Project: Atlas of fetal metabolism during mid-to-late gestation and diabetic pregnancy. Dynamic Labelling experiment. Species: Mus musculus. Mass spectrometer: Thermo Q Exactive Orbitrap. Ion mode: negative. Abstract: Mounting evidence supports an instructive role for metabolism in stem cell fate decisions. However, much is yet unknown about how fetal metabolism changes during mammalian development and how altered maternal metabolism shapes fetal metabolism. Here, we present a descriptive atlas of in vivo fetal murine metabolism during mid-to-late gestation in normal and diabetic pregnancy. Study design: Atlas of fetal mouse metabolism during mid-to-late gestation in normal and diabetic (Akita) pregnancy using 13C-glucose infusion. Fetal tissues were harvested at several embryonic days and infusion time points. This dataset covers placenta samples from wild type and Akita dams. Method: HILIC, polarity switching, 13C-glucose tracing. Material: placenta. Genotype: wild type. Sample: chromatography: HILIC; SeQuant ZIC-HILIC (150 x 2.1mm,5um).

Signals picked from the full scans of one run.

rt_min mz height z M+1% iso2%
21.88 127.0135 1.1e4 - - -
21.88 333.8952 1.1e4 - - -
21.88 198.9485 1.1e4 - - -
21.88 311.9132 1.0e4 - - -
21.88 146.0346 8.5e3 - - -
21.88 184.0604 8.5e3 - - -
21.93 191.0186 1.3e5 1 10 -
21.93 392.8622 8.7e4 1 20 -
21.93 232.9485 5.6e4 - - -
21.93 370.8925 4.6e4 - - -
21.93 111.0074 3.0e4 - - -
21.93 330.8589 2.6e4 - - -
21.93 526.8467 2.5e4 - - -
21.93 314.8971 1.4e4 - - -
21.93 356.8745 1.3e4 - - -
21.93 192.9146 1.2e4 - - -
21.93 548.8286 1.2e4 - - -
21.93 94.0076 1.1e4 - - -
21.93 215.0551 9.7e3 - - -
21.93 411.0888 9.6e3 - - -
21.93 492.8608 9.0e3 - - -
21.93 260.1286 8.8e3 - - -
21.93 141.0015 8.6e3 - - -
21.98 154.9709 1.1e5 - - -
21.98 566.8391 4.2e4 1 28 19
21.98 162.9562 3.3e4 - - -
21.98 332.9080 2.9e4 - - -
21.98 410.8848 2.8e4 - - -
21.98 276.9256 2.6e4 - - -
21.98 525.9712 1.8e4 - - -
21.98 117.0544 1.3e4 - - -
21.98 292.9033 1.1e4 - - -
21.98 76.9810 9.6e3 - - -
22.04 292.9157 7.4e4 - - -
22.04 488.8621 3.9e4 - - -
22.04 484.8783 2.7e4 - - -
22.04 430.8590 2.4e4 - - -
22.04 370.8509 2.4e4 - - -
22.04 470.8519 2.3e4 - - -
22.04 274.8912 1.6e4 - - -
22.04 174.9658 1.1e4 - - -
22.04 441.8505 8.9e3 - - -
22.04 154.0496 8.8e3 - - -
22.04 144.0653 8.5e3 - - -
22.04 128.0704 8.2e3 - - -
22.04 242.8721 8.1e3 - - -
22.04 259.9200 7.4e3 - - -
22.04 374.8766 6.9e3 - - -
22.09 251.9465 5.5e4 - - -
22.09 155.9581 2.6e4 - - -
22.09 552.7999 2.4e4 - - -
22.09 334.8843 1.2e4 - - -
22.09 444.0237 1.1e4 - - -
22.15 214.9256 2.5e4 - - -
22.15 366.0464 1.4e4 - - -
22.15 210.9252 1.4e4 - - -
22.15 312.9028 1.1e4 - - -
22.15 474.8229 1.1e4 - - -
22.15 181.0607 9.7e3 - - -
22.15 227.0916 8.5e3 - - -
22.20 447.9950 3.3e4 - - -
22.20 316.8818 3.1e4 - - -
22.20 547.9537 2.4e4 - - -
22.20 292.8910 1.1e4 - - -
22.20 496.8045 9.3e3 - - -
22.20 518.8167 8.7e3 - - -
22.25 388.0288 1.7e4 - - -
22.25 173.9686 1.6e4 - - -
22.31 392.8748 2.7e4 - - -
22.31 489.8615 9.7e3 - - -
22.31 254.9432 7.5e3 - - -
22.31 229.0712 7.2e3 - - -
22.36 194.9512 2.0e5 - - -
22.36 94.9824 1.2e4 - - -
22.36 332.8667 9.4e3 - - -
22.42 194.9635 3.9e4 - - -
22.42 294.9227 2.4e4 - - -
22.42 214.9380 1.3e4 - - -
22.42 172.9815 9.1e3 - - -
22.42 386.1811 8.9e3 - - -
22.42 126.0183 8.5e3 - - -
22.42 340.9081 7.7e3 - - -
22.42 215.0553 6.9e3 - - -
22.47 134.9842 5.2e4 - - -
22.47 386.8466 1.1e4 - - -
22.47 250.9181 9.2e3 - - -
22.53 176.9405 9.2e4 - - -
22.53 212.9743 1.2e4 - - -
22.53 592.7930 8.5e3 - - -
22.53 196.9480 8.0e3 - - -
22.58 100.0026 1.8e4 - - -
22.58 356.8646 9.4e3 - - -
22.58 306.9209 8.9e3 - - -
22.58 224.9149 8.6e3 - - -
22.58 277.8998 8.5e3 - - -
22.58 354.0412 7.1e3 - - -
22.64 114.9503 3.0e4 - - -
22.64 469.9766 2.1e4 - - -
22.64 234.9563 2.0e4 - - -
22.64 652.7589 1.5e4 - - -
22.64 397.8372 1.1e4 - - -
22.64 141.0544 1.1e4 - - -
22.64 123.0074 1.0e4 - - -
22.64 347.8576 8.8e3 - - -
22.64 140.0340 8.6e3 - - -
22.64 442.8309 8.0e3 - - -
22.64 150.0006 7.2e3 - - -
22.69 195.9507 1.2e4 - - -
22.69 197.0921 1.2e4 - - -
22.69 153.0292 9.9e3 - - -
22.69 358.8471 9.3e3 - - -
22.75 166.0458 1.5e4 - - -
22.80 118.9407 9.2e3 - - -
22.86 350.8692 2.0e4 - - -
22.86 184.1080 9.9e3 - - -
22.91 294.9027 6.9e4 - - -
22.91 334.8952 6.5e4 - - -
22.91 125.0343 5.5e4 - - -
22.91 122.0346 5.1e4 - - -
22.91 268.9238 5.1e4 - - -
22.91 310.8768 4.6e4 - - -
22.91 113.0343 3.1e4 - - -
22.91 400.8666 2.3e4 - - -
22.91 164.0452 2.1e4 - - -
22.91 123.0186 2.1e4 - - -
22.91 108.0188 1.9e4 - - -
22.91 150.0296 1.9e4 - - -
22.91 140.0452 1.4e4 - - -
22.91 141.0292 1.2e4 - - -
22.97 109.0394 1.8e5 - - -
22.97 312.0104 1.1e5 - - -
22.97 148.0503 6.7e4 - - -
22.97 377.9818 6.4e4 - - -
22.97 290.0286 5.5e4 - - -
22.97 134.9718 4.8e4 - - -
22.97 417.9743 3.8e4 - - -
22.97 107.0237 3.6e4 - - -
22.97 121.0393 3.2e4 - - -
22.97 82.0285 3.1e4 - - -
22.97 272.0180 3.0e4 - - -
22.97 119.0237 2.8e4 - - -
22.97 110.0346 2.6e4 - - -
22.97 95.0237 2.5e4 - - -
22.97 124.0502 2.3e4 - - -
22.97 92.0240 2.1e4 - - -
22.97 152.0452 2.1e4 - - -
22.97 139.0499 2.1e4 - - -
22.97 138.0295 1.9e4 - - -
22.97 133.0394 1.9e4 - - -
22.97 146.0346 1.9e4 - - -
22.97 97.0394 1.8e4 - - -
22.97 161.0443 1.5e4 - - -
22.97 178.0610 1.4e4 - - -
22.97 433.9482 1.4e4 - - -
22.97 416.8403 1.3e4 - - -
22.97 116.0241 1.3e4 - - -
22.97 111.0550 1.2e4 - - -
22.97 122.0315 9.8e3 - - -
23.02 281.2479 1.6e5 1 19 -
23.02 207.1380 1.4e5 - - -
23.02 173.9562 1.2e5 1 13 -
23.02 339.1988 1.1e5 - - -
23.02 297.1522 1.1e5 - - -
23.02 253.1438 1.0e5 - - -
23.02 174.9535 8.5e4 - - -
23.02 414.8440 8.2e4 - - -
23.02 473.2810 8.1e4 - - -
23.02 155.9456 7.2e4 - - -
23.02 319.2303 7.0e4 - - -
23.02 234.1490 5.8e4 - - -
23.02 269.2480 5.7e4 - - -
23.02 156.9428 5.6e4 - - -
23.02 134.0346 5.3e4 - - -
23.02 91.0288 4.6e4 - - -
23.02 118.0033 4.6e4 - - -
23.02 156.9539 4.5e4 - - -
23.02 281.1501 4.3e4 - - -
23.02 299.2583 4.1e4 - - -
23.02 207.0111 3.7e4 - - -
23.02 417.1788 3.5e4 - - -
23.02 351.1916 3.4e4 - - -
23.02 233.9233 3.2e4 - - -
23.02 151.0750 3.1e4 - - -
23.02 321.0107 3.1e4 - - -
23.02 194.0811 2.8e4 - - -
23.02 150.0659 2.8e4 - - -
23.02 260.9283 2.7e4 - - -
23.02 360.8870 2.6e4 - - -
23.02 277.1438 2.6e4 - - -
23.02 160.0503 2.1e4 - - -
23.02 271.2274 1.9e4 - - -
23.02 279.2322 1.9e4 - - -
23.02 460.8440 1.6e4 - - -
23.02 518.8175 1.5e4 - - -
23.02 374.8513 1.5e4 - - -
23.02 135.0550 1.4e4 - - -
23.02 394.8587 1.4e4 - - -
23.02 250.0359 1.4e4 - - -
23.02 395.0892 1.3e4 - - -
23.02 150.0547 1.1e4 - - -
23.02 162.0296 1.1e4 - - -
23.02 141.0656 1.1e4 - - -
23.07 291.1993 2.2e5 - - -
23.07 325.1834 2.0e5 1 21 -
23.07 170.1174 1.9e5 1 9 -
23.07 305.2148 1.9e5 - - -
23.07 220.1459 1.6e5 - - -
23.07 226.1802 1.0e5 - - -
23.07 132.0553 9.7e4 - - -
23.07 107.0349 8.7e4 - - -
23.07 136.0503 5.2e4 - - -
23.07 130.0397 5.0e4 - - -
23.07 276.1962 5.0e4 - - -
23.07 194.9388 4.9e4 - - -
23.07 105.0445 4.8e4 - - -
23.07 292.8908 4.1e4 - - -
23.07 118.0397 3.9e4 - - -
23.07 121.0505 3.6e4 - - -
23.07 163.0612 3.4e4 - - -
23.07 380.8614 3.4e4 - - -
23.07 131.0349 3.2e4 - - -
23.07 228.2039 2.7e4 - - -
23.07 133.0506 2.7e4 - - -
23.07 175.0612 2.7e4 - - -
23.07 286.9112 2.6e4 - - -
23.07 275.0909 2.5e4 - - -
23.07 133.9904 2.5e4 - - -
23.07 199.0059 2.4e4 - - -
23.07 420.8539 2.4e4 - - -
23.07 166.0458 2.2e4 - - -
23.07 189.0768 2.1e4 - - -
23.07 162.0659 2.1e4 - - -
23.07 398.8719 2.1e4 - - -
23.07 146.0711 1.7e4 - - -
23.07 296.2586 1.7e4 - - -
23.07 144.0554 1.7e4 - - -
23.07 310.9013 1.7e4 - - -
23.07 94.9761 1.7e4 - - -
23.07 138.0659 1.4e4 - - -
23.07 151.0500 1.3e4 - - -
23.07 198.0768 1.3e4 - - -
23.07 202.0720 1.2e4 - - -
23.07 108.0553 1.2e4 - - -
23.07 114.0547 1.2e4 - - -
23.12 272.8826 1.5e5 - - -
23.12 235.1805 9.2e4 - - -
23.12 331.2665 8.9e4 - - -
23.12 133.0645 7.5e4 - - -
23.12 208.9336 6.7e4 - - -
23.12 120.0553 4.9e4 - - -
23.12 210.9305 3.4e4 - - -
23.12 273.8826 3.2e4 - - -
23.12 140.9849 2.6e4 - - -
23.12 236.1647 2.5e4 - - -
23.12 496.8364 2.3e4 - - -
23.12 107.0430 2.2e4 - - -
23.12 143.9143 1.8e4 - - -
23.12 147.0664 1.7e4 - - -
23.12 274.8797 1.5e4 - - -
23.12 80.0104 1.2e4 - - -
23.18 484.8780 7.7e4 - - -
23.18 136.9416 7.2e4 - - -
23.18 191.0186 5.1e4 - - -
23.18 388.8908 4.8e4 - - -
23.18 350.8594 2.1e4 - - -
23.18 466.8674 2.0e4 - - -
23.18 155.0005 1.9e4 - - -
23.18 486.8752 1.4e4 - - -
23.18 359.8791 1.2e4 - - -
23.23 123.9007 9.4e4 - - -
23.23 125.8990 3.8e4 - - -
23.23 335.9011 3.8e4 - - -
23.23 248.9726 3.6e4 - - -
23.23 127.9468 3.3e4 - - -
23.23 183.0802 2.3e4 - - -
23.23 562.8551 1.8e4 - - -
23.23 132.8665 1.3e4 - - -
23.29 411.0884 3.1e4 - - -
23.29 432.8974 2.5e4 - - -
23.29 474.8409 1.5e4 - - -
23.29 354.9202 1.4e4 - - -
23.29 131.0350 1.3e4 - - -
23.29 174.9458 9.4e3 - - -
23.34 114.9349 1.6e5 - - -
23.34 510.8744 4.3e4 1 33 -
23.34 396.8639 4.1e4 - - -
23.34 184.9367 4.1e4 - - -
23.34 343.0623 3.8e4 - - -
23.34 96.9587 2.5e4 - - -
23.34 492.8641 1.5e4 - - -
23.34 94.9823 1.5e4 - - -
23.34 414.8748 1.4e4 - - -
23.34 395.8675 1.2e4 - - -
23.34 509.8779 9.0e3 - - -
23.34 234.1571 8.6e3 - - -
23.40 336.8975 1.5e5 1 22 13
23.40 116.9330 6.9e4 - - -
23.40 396.0245 6.6e4 - - -
23.40 186.5171 3.7e4 - - -
23.40 109.9406 3.3e4 - - -
23.40 398.0198 2.8e4 - - -
23.40 588.8517 2.5e4 - - -
23.40 292.0615 1.6e4 - - -
23.45 137.9392 1.7e5 - - -
23.45 111.9361 1.3e4 - - -
23.50 418.8460 8.8e3 - - -
23.56 278.1870 1.0e4 - - -
23.56 162.8921 9.8e3 - - -
23.56 366.0340 7.7e3 - - -
23.61 124.0059 2.0e4 - - -
23.67 166.0459 1.9e4 - - -
23.67 540.8293 1.2e4 - - -
23.67 518.8474 1.2e4 - - -
23.67 562.8117 8.6e3 - - -
23.73 222.1570 7.3e3 - - -
23.78 440.8709 4.2e4 1 33 19
23.78 152.0373 1.6e4 - - -
23.78 464.9954 1.3e4 - - -
23.78 436.8562 9.9e3 - - -
23.78 146.9861 8.0e3 - - -
23.83 139.9367 2.2e4 - - -
23.83 439.8746 2.1e4 - - -
23.83 186.9321 1.5e4 - - -
23.83 387.0186 8.9e3 - - -
23.83 362.8937 8.4e3 - - -
23.83 146.0445 7.7e3 - - -
23.83 309.1712 7.6e3 - - -
23.89 306.9716 4.8e4 - - -
23.89 462.9953 1.5e4 - - -
23.95 403.0287 5.1e4 1 24 75
23.95 308.9720 3.2e4 - - -
23.95 379.9079 2.3e4 - - -
23.95 385.0181 1.4e4 - - -
24.00 172.0610 7.5e3 - - -
24.06 483.8813 1.3e4 - - -
24.06 382.2056 8.7e3 - - -
24.06 539.8331 6.5e3 - - -
24.12 82.0397 1.7e4 - - -
24.12 418.1858 8.0e3 - - -
24.12 212.0922 7.4e3 - - -
24.12 150.0546 7.1e3 - - -
24.17 145.0856 8.0e3 - - -
24.17 321.8944 8.0e3 - - -
24.17 187.1328 6.8e3 - - -
24.23 199.0059 8.4e3 - - -
24.23 173.1171 8.3e3 - - -
24.23 166.0167 8.0e3 - - -
24.23 159.1013 7.9e3 - - -
24.23 80.0104 7.3e3 - - -
24.28 573.9809 9.0e3 - - -
24.28 405.9041 7.6e3 - - -
24.34 131.0350 1.0e4 - - -
24.34 108.0554 9.9e3 - - -
24.34 461.8564 8.2e3 - - -
24.34 180.1017 8.0e3 - - -
24.39 197.1535 8.2e3 - - -
24.45 172.1046 9.0e3 - - -
24.45 137.0594 8.6e3 - - -
24.45 127.0135 7.8e3 - - -
24.45 183.0655 6.1e3 - - -
24.50 480.8634 1.1e4 - - -
24.50 183.1378 8.9e3 - - -
24.50 314.1390 7.8e3 - - -
24.62 171.0106 9.0e3 - - -
24.62 135.0801 7.6e3 - - -
24.67 346.9340 1.1e4 - - -
24.67 424.9113 8.3e3 - - -
24.67 356.1704 7.6e3 - - -
24.67 211.0601 6.6e3 - - -
24.73 303.9269 9.3e3 - - -
24.73 135.0550 8.4e3 - - -
24.73 140.0338 6.3e3 - - -
24.84 423.9147 7.7e3 - - -
24.89 166.0456 2.1e4 - - -
24.89 155.0894 8.3e3 - - -
24.89 566.8261 6.6e3 - - -
24.95 96.9682 7.2e3 - - -
24.95 141.0655 7.1e3 - - -
25.01 381.9039 1.3e4 - - -
25.06 323.9131 8.4e3 - - -
25.06 506.8597 7.5e3 - - -
25.06 109.9326 7.5e3 - - -
25.06 345.9377 6.9e3 - - -
25.06 240.0870 6.7e3 - - -
25.17 514.0142 1.0e4 - - -
25.28 275.0917 9.4e3 - - -
25.28 237.1077 7.5e3 - - -
25.28 172.0966 7.1e3 - - -
25.28 166.0645 6.7e3 - - -
25.34 142.0859 6.7e3 - - -
25.34 149.0230 6.5e3 - - -
25.34 267.1430 6.4e3 - - -
25.40 130.0941 7.5e3 - - -
25.40 314.1391 7.3e3 - - -
25.40 105.0544 6.2e3 - - -
25.45 114.9349 5.0e4 - - -
25.51 418.1859 8.8e3 - - -
25.51 193.0858 7.0e3 - - -
25.51 397.1967 6.9e3 - - -
25.57 127.0135 8.3e3 - - -
